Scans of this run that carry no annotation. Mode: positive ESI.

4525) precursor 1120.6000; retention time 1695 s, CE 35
# > 60 %
655.9660
# 25–60 %
890.0143 1034.8925

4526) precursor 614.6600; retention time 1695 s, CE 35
# > 60 %
585.3447
# 25–60 %
555.3106 561.2732 590.7170 591.5043 596.1769
# 5–25 %
187.0556 341.3929 485.0408 507.9418 512.8597 513.5845 516.1400 548.8791 575.9818 579.1509 579.8375 583.3823 586.8866 594.8487 598.4523 603.1070

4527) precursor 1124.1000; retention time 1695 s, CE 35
# > 60 %
991.7292
# 25–60 %
891.0608 959.7303 1106.1371
# 5–25 %
548.8496 637.5629 713.8848 766.4596

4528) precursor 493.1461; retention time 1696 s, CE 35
# > 60 %
457.2482 475.2385
# 25–60 %
448.3480 484.5750
# 5–25 %
326.1295 345.1356 362.3510 363.0604 468.5555 476.1862 481.4461
# ≤ 5 %
265.1307 318.0888 333.0453 447.0915 452.3486 478.4445

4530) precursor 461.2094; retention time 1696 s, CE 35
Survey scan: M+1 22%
# > 60 %
242.0999
# 5–25 %
388.2611 419.3262 421.2709 433.9768 443.3295 444.2730 451.9071 453.5119
# ≤ 5 %
287.2615 288.7645 313.1693 355.3139 363.1628 398.3773 401.4485 417.2866 422.8603 424.3355 438.9708

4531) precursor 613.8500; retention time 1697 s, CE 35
# > 60 %
590.8579 602.9766
# 25–60 %
485.5759 499.3004 522.0250 550.1758 553.1721 577.2578 587.7757 594.9468 595.8117 600.2950
# 5–25 %
532.4200 534.8152 558.0738 559.4445 566.5501 571.9973 573.3343 581.2093 586.1893 596.7130

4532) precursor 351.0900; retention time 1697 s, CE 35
# > 60 %
329.3236 330.3295 341.7944 344.9491
# 25–60 %
206.7609 326.1819 327.7610 333.1471
# 5–25 %
127.0210 169.9352 173.1036 189.9716 201.0809 225.1369 242.1459 246.0565 259.1149 260.8770 286.2944 288.3154 291.1595 343.1303

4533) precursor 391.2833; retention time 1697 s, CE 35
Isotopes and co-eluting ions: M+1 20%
# > 60 %
148.9656 374.1570 375.2391 383.4330
# 25–60 %
150.1763 167.0369 260.0090 278.8436 279.7261 331.6982 361.3114 377.7224 379.4371 380.8741 382.3777
# 5–25 %
113.8612 256.0964 278.1337 350.0627 356.3127 363.3529 380.1355

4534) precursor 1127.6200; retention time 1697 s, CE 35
# > 60 %
1103.3933
# 25–60 %
1109.0562 1110.1814
# 5–25 %
353.0469 572.1340 681.1567 878.0919 1063.0334

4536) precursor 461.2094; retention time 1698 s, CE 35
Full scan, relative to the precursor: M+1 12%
# > 60 %
242.1286
# 25–60 %
443.1456
# 5–25 %
406.8679 417.2977 424.2875 439.2896 444.9790 449.1031 450.0551 451.0983 452.0176
# ≤ 5 %
219.2038 317.1275 331.0479 341.0714 360.3392 401.4688 415.4478 418.4475 422.4759 425.3383 452.8148

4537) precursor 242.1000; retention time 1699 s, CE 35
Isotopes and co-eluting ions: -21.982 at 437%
# > 60 %
224.0813
# 25–60 %
111.9100 152.9314
# 5–25 %
200.9209
# ≤ 5 %
168.0865 171.0501 194.1169 211.8816 219.0734 225.0447

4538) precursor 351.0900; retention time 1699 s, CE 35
# > 60 %
332.8231 342.2433
# 25–60 %
224.1864 225.1349 297.2821 338.3966
# 5–25 %
168.0973 175.0633 233.0964 235.2165 258.0088 264.8104 276.9897 290.7823 294.1478 308.8893 315.0172 322.8647 334.1939 335.0026 337.1945 339.7405

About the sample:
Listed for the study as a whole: food metagenome, blank sample
Instrument: LTQ-FT (Thermo Fisher Scientific)
This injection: organism: food metagenome; food: Bread
Study: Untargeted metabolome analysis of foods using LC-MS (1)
